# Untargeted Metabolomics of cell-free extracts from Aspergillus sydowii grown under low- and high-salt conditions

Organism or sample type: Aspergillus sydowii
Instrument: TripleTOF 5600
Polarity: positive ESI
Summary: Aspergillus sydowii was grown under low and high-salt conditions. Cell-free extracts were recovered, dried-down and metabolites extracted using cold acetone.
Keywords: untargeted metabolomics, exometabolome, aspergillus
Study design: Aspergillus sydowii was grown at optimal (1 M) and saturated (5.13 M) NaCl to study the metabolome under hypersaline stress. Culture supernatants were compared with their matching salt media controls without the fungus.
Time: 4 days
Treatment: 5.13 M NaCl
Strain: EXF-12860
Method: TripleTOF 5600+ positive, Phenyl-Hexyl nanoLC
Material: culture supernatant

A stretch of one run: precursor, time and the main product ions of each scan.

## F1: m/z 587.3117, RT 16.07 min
587.3129 (100), 373.1972 (41), 216.1217 (27), 242.1360 (5), 326.2052 (4), 202.1033 (4), 540.3002 (3), 298.2038 (3), 326.1808 (2), 373.1630 (2), 255.1476 (2), 202.1209 (2), 399.2348 (2), 289.1251 (1), 125.0931 (1), 123.1200 (1), 399.2050 (1), 159.0647 (1)

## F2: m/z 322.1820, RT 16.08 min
234.0155 (100), 304.1493 (82), 188.0114 (64), 188.9835 (63), 172.1136 (44), 160.9849 (40), 304.1658 (38), 158.9729 (32), 228.1010 (27), 175.9742 (23), 157.0492 (18), 143.9893 (17), 143.0970 (17), 123.1241 (17), 232.1432 (15), 277.1420 (13), 276.1841 (13), 245.1486 (13), 146.9708 (12), 216.1248 (12), 189.9824 (11), 189.0022 (11), 116.9250 (11), 304.2280 (11), 276.1224 (10), 142.9401 (10), 234.1239 (9), 234.0527 (9)

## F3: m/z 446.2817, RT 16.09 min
446.2812 (100), 335.2371 (64), 342.0133 (48), 428.2819 (46), 353.2511 (24), 410.2647 (20), 341.0183 (19), 136.0623 (15), 430.0843 (14), 342.0310 (14), 317.2227 (8), 147.0686 (6), 302.1754 (5), 253.1638 (5), 73.0492 (5), 371.2561 (4), 326.0035 (4), 211.1444 (4), 209.1424 (4), 207.0358 (4), 202.1060 (4), 410.2950 (3), 325.9640 (3), 428.1985 (3), 325.2410 (2), 158.0839 (2), 148.0643 (2), 382.1170 (2)

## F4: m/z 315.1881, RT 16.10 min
212.1987 (100), 132.1007 (53), 269.1906 (28), 86.0964 (25), 156.1004 (23), 297.1765 (19), 223.0664 (11), 184.1324 (11), 269.1006 (10), 297.2481 (10), 255.1197 (8), 279.2319 (8), 227.1317 (6), 209.1567 (6), 207.0228 (6), 297.2148 (5), 223.0809 (5), 269.1304 (5), 269.0355 (5), 255.0437 (5), 227.1126 (5), 156.1387 (4), 297.1480 (4), 269.1523 (4), 261.1942 (4), 156.1194 (3), 202.1149 (3), 185.1207 (3)

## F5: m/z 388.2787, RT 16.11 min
367.1760 (100), 335.2312 (90), 388.2795 (68), 355.2613 (44), 355.0711 (43), 370.2762 (39), 352.2698 (28), 371.2591 (22), 353.2535 (19), 356.2688 (19), 317.2133 (18), 352.2519 (15), 371.0933 (15), 368.1716 (14), 202.1058 (13), 331.1551 (13), 266.9888 (11), 317.2362 (10), 353.2383 (10), 337.2552 (10), 253.1571 (9), 324.2467 (8), 227.1426 (7), 317.1992 (7), 225.1645 (7), 373.2628 (7), 267.0073 (6), 225.1162 (6)

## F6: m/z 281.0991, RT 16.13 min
281.1007 (100), 263.1314 (12), 55.0198 (9), 195.1218 (9), 83.0492 (7), 205.0605 (4), 151.0287 (4), 263.1830 (3), 245.1844 (3), 235.1514 (3), 125.0610 (3), 193.1521 (3), 265.0276 (2), 147.1161 (2), 248.9867 (2), 243.1419 (2), 233.1448 (2), 119.0888 (2), 189.0147 (2), 164.0956 (2), 137.0650 (2), 253.1637 (2), 217.0632 (2), 181.0460 (1), 235.1656 (1), 223.0624 (1), 165.0947 (1)

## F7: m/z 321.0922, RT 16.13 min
321.0883 (100), 275.1672 (14), 227.0920 (4), 303.2297 (3), 303.2407 (2), 219.0601 (1), 162.0884 (1)

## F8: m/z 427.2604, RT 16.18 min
427.2634 (100), 356.2652 (93), 374.2786 (24), 320.2398 (6), 392.2830 (5), 338.2610 (5), 355.2599 (3)

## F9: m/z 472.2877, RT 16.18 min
472.2910 (100), 258.1707 (33), 216.1221 (32), 431.2758 (4), 123.1167 (2), 447.2375 (2), 159.0641 (2), 201.1109 (2), 298.2054 (1), 242.1361 (1), 355.2539 (1), 218.1407 (1), 255.1579 (1), 355.2708 (1), 411.2533 (1), 340.2445 (1), 284.1875 (1), 429.2205 (1), 340.2600 (1)

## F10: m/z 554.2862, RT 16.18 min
426.1686 (100), 426.1912 (86), 462.1791 (65), 462.2127 (62), 444.1932 (61), 408.1829 (47), 408.1646 (33), 306.1013 (12), 447.1828 (10), 444.2252 (10), 409.1788 (9), 216.1254 (5), 371.2116 (4)

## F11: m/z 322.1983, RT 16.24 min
188.9818 (100), 234.0153 (60), 188.0155 (49), 304.1514 (49), 304.1914 (31), 190.0215 (27), 202.1100 (21), 218.9930 (20), 158.9697 (19), 160.9907 (19), 201.0898 (19), 248.2048 (16), 234.0638 (14), 192.0087 (14), 234.0327 (13), 284.1734 (13), 195.1001 (11), 175.9694 (10), 143.0938 (9), 160.9507 (8), 143.9863 (8), 294.2187 (8), 286.1491 (7), 281.1633 (7), 259.1307 (7), 256.1152 (7), 158.9789 (7), 145.0442 (7)

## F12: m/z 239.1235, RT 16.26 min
239.1223 (100), 193.0431 (17), 197.0782 (8), 151.0320 (7), 221.0834 (6), 123.0020 (6), 165.0126 (6), 221.1555 (5), 203.1241 (5), 221.1128 (4), 151.0718 (4), 193.1233 (4), 203.1418 (4), 175.1445 (3), 197.1387 (3), 185.1330 (2), 211.0513 (2), 197.9261 (2), 163.1152 (2), 219.1332 (1), 193.0891 (1), 181.0477 (1), 179.0637 (1), 165.1172 (1), 165.0845 (1), 161.1314 (1), 133.0975 (1), 197.1231 (1)

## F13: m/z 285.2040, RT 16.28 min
239.0841 (100), 171.0221 (70), 267.1932 (53), 203.1760 (51), 267.1155 (42), 221.1881 (36), 249.1830 (31), 249.1469 (19), 153.9955 (17), 231.1335 (13), 249.1685 (12), 71.0875 (11), 226.1761 (11), 169.1154 (10), 202.1053 (10), 107.0900 (10), 231.1788 (9), 268.1605 (9), 257.1823 (8), 257.2462 (8), 249.1972 (8), 268.1907 (8), 267.1387 (8), 121.1040 (8), 205.1895 (8), 267.2289 (7), 145.1027 (6), 208.1621 (6)

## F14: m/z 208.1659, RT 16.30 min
180.1746 (100), 124.1181 (13), 138.1241 (11), 163.1489 (11), 98.1067 (6), 95.0826 (4), 131.9577 (4), 81.0744 (4), 191.1038 (3), 131.0800 (3), 82.0676 (2), 173.1294 (2)

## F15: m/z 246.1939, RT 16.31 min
228.1872 (100), 226.1785 (25), 210.1781 (21), 208.1707 (14), 182.1774 (7), 180.1737 (5), 200.1900 (4), 181.1691 (3), 108.0856 (2), 246.1915 (2), 230.0517 (2)

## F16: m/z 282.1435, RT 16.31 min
264.1167 (100), 264.1430 (80), 229.1222 (75), 236.1479 (38), 208.1299 (36), 236.9371 (29), 237.1712 (19), 133.0645 (14)

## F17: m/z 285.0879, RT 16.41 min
239.0844 (100), 183.0191 (17), 171.0224 (16), 153.9942 (14), 249.1517 (13), 285.0888 (13), 221.1487 (7), 203.1466 (6), 231.1402 (5), 221.1589 (3), 203.1758 (3), 267.1459 (3), 239.1171 (3), 175.1486 (2)

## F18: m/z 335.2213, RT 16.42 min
335.2232 (100), 317.2129 (57), 299.2140 (40), 317.2424 (22), 299.1882 (18), 168.0380 (17), 281.2090 (14), 317.1561 (14), 289.0793 (12), 161.0957 (12), 199.1199 (8), 191.1131 (8), 183.1125 (8), 207.0746 (7), 167.0318 (7), 299.0930 (7), 289.1441 (7), 275.1981 (6), 255.1745 (6), 235.1081 (6), 215.1385 (6), 167.0415 (6), 207.1274 (6), 185.1331 (5), 326.1664 (5), 317.1888 (5), 177.0908 (5), 133.0478 (5)

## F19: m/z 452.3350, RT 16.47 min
398.3077 (100), 416.3076 (34), 434.3219 (17), 337.2485 (10), 434.2426 (9), 319.2492 (6), 423.3805 (4), 184.1360 (3)

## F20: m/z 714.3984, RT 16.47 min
385.1665 (100), 267.0667 (100), 367.1553 (77), 349.1426 (69), 384.1675 (32), 366.1485 (29), 266.0642 (29), 227.0369 (20), 332.1456 (17), 348.1474 (15), 350.1507 (11), 438.1743 (10), 399.1535 (10), 398.1431 (8), 478.1999 (8), 348.1270 (6), 244.0412 (6), 384.1931 (6), 438.2010 (5), 412.1474 (5), 255.0340 (5), 268.0752 (5), 520.2383 (4), 560.2581 (4), 253.0493 (4), 383.1762 (3), 366.1809 (3), 560.2863 (3)

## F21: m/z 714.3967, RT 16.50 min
385.1674 (100), 267.0664 (97), 367.1561 (85), 349.1449 (67), 366.1525 (34), 266.0573 (29), 348.1367 (26), 384.1638 (24), 227.0349 (22), 399.1414 (12), 438.1566 (9), 332.1375 (9), 438.1741 (9), 398.1401 (9), 226.0398 (8), 244.0401 (8), 384.1824 (8), 350.1521 (7), 478.2060 (5), 331.1459 (5), 338.1516 (4), 253.0605 (4), 352.1238 (4), 439.1796 (4), 330.1350 (3), 245.0444 (3), 425.1327 (3), 283.0667 (3)

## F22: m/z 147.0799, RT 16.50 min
89.0617 (100), 147.0817 (47), 61.0314 (32), 119.0861 (9)

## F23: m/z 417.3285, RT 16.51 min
399.3260 (100), 389.3422 (32), 371.2016 (20), 231.2066 (20), 151.1068 (12), 235.2069 (11), 229.1960 (11), 191.0658 (10), 125.0982 (9), 223.1354 (7), 381.2576 (7), 355.0655 (7), 181.0482 (6), 317.2370 (6), 175.1401 (6), 284.1868 (6), 247.2092 (5), 181.0585 (5), 381.1516 (5), 371.1371 (4), 145.0941 (4), 291.2066 (4), 187.1410 (3), 81.0712 (3), 123.1147 (3), 99.0817 (2), 327.1104 (2), 303.2153 (2)

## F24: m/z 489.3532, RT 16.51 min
489.3514 (100), 471.3440 (41), 471.3743 (29), 453.3398 (14), 435.3322 (13), 355.2742 (8), 435.3036 (8), 315.2331 (8), 425.3504 (8), 151.1086 (6), 461.3677 (5), 373.2839 (5), 223.1375 (5), 319.2241 (4), 277.2151 (4), 453.3036 (4), 365.2719 (4), 329.2401 (3), 303.2283 (3), 293.2078 (3), 471.3162 (3), 435.3176 (3), 355.2530 (2), 453.3166 (2), 95.0833 (2), 161.1318 (2), 133.1012 (1), 425.3328 (1)

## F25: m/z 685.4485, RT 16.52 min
355.2203 (100), 354.2290 (52), 353.2291 (44), 613.4011 (37), 491.2973 (29), 531.3176 (27), 409.2173 (26), 369.1899 (25), 337.2018 (25), 319.1918 (18), 513.3323 (7), 336.2290 (6), 527.3199 (6), 473.2857 (6), 577.4058 (5), 491.3278 (5), 383.2032 (5), 317.1931 (5), 517.3129 (4), 431.2350 (4), 383.1847 (4), 449.2420 (4), 549.3277 (4), 391.2156 (4), 449.2634 (4), 549.3472 (4), 491.2488 (4), 353.1970 (3)

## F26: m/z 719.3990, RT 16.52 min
389.1642 (100), 371.1495 (49), 231.0328 (16), 388.1854 (6), 353.1450 (6), 370.1552 (5), 388.1619 (5), 271.0619 (5), 289.0822 (4), 269.0687 (4), 289.0678 (4), 199.0305 (3), 199.0423 (3), 241.0601 (3), 232.0488 (3), 172.9875 (3), 387.1660 (3), 169.0328 (3), 249.0417 (3), 142.9789 (3), 187.0058 (2), 369.1948 (2), 343.1587 (2)

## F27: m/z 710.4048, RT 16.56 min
638.3632 (100), 516.2448 (72), 344.1426 (47), 362.1555 (46), 516.2662 (46), 534.2634 (41), 394.1405 (36), 530.2581 (35), 552.2669 (31), 656.3600 (26), 620.3359 (19), 574.2991 (18), 638.4153 (17), 674.3939 (16), 556.2732 (16), 369.1908 (16), 545.2505 (15), 326.1294 (14), 434.1734 (14), 381.1334 (13), 656.3940 (13), 408.1609 (11), 692.4245 (11), 710.4039 (10), 345.1608 (9), 532.2364 (9), 380.1455 (8), 380.1597 (8)

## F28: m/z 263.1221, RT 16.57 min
217.0799 (100), 245.1024 (39), 139.0384 (32), 199.0699 (21), 227.1074 (16), 217.1389 (14), 245.1167 (13), 245.1495 (13), 203.1136 (11), 205.0252 (9), 217.1212 (8), 187.0761 (7), 123.0431 (6), 245.1773 (6), 217.0493 (6), 202.1064 (5), 125.1311 (4), 245.2287 (3), 227.1807 (3), 199.1071 (3), 81.0735 (3)

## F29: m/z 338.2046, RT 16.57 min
338.2023 (100), 320.2296 (34), 302.2215 (21), 320.2696 (19), 265.1604 (15), 250.1535 (14), 143.0888 (14), 320.2000 (13), 292.1298 (10), 246.1298 (9), 216.1178 (9), 216.1320 (9), 195.7914 (8), 267.1599 (8), 202.1040 (7), 184.1349 (7), 182.1183 (7), 320.1079 (6), 124.1108 (6), 157.0883 (6), 266.8233 (6), 145.0493 (6), 246.1232 (6), 138.0503 (6), 245.1502 (6), 227.0308 (5), 208.1083 (5), 206.1044 (5)

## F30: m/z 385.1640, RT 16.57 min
349.1414 (100), 227.0379 (91), 367.1540 (61), 339.1869 (42), 385.1667 (32), 281.0510 (21), 331.1289 (9), 367.2522 (9), 267.0728 (8), 239.0373 (8), 267.0560 (7), 221.0872 (7), 255.0321 (6), 295.1049 (6), 245.0432 (6), 321.1551 (5), 207.0221 (5), 217.0823 (5), 245.0561 (5), 327.2773 (4), 257.0370 (4), 223.0059 (4), 123.1153 (4), 237.0195 (4), 147.0784 (4), 207.0349 (4), 367.1954 (4), 197.0163 (3)
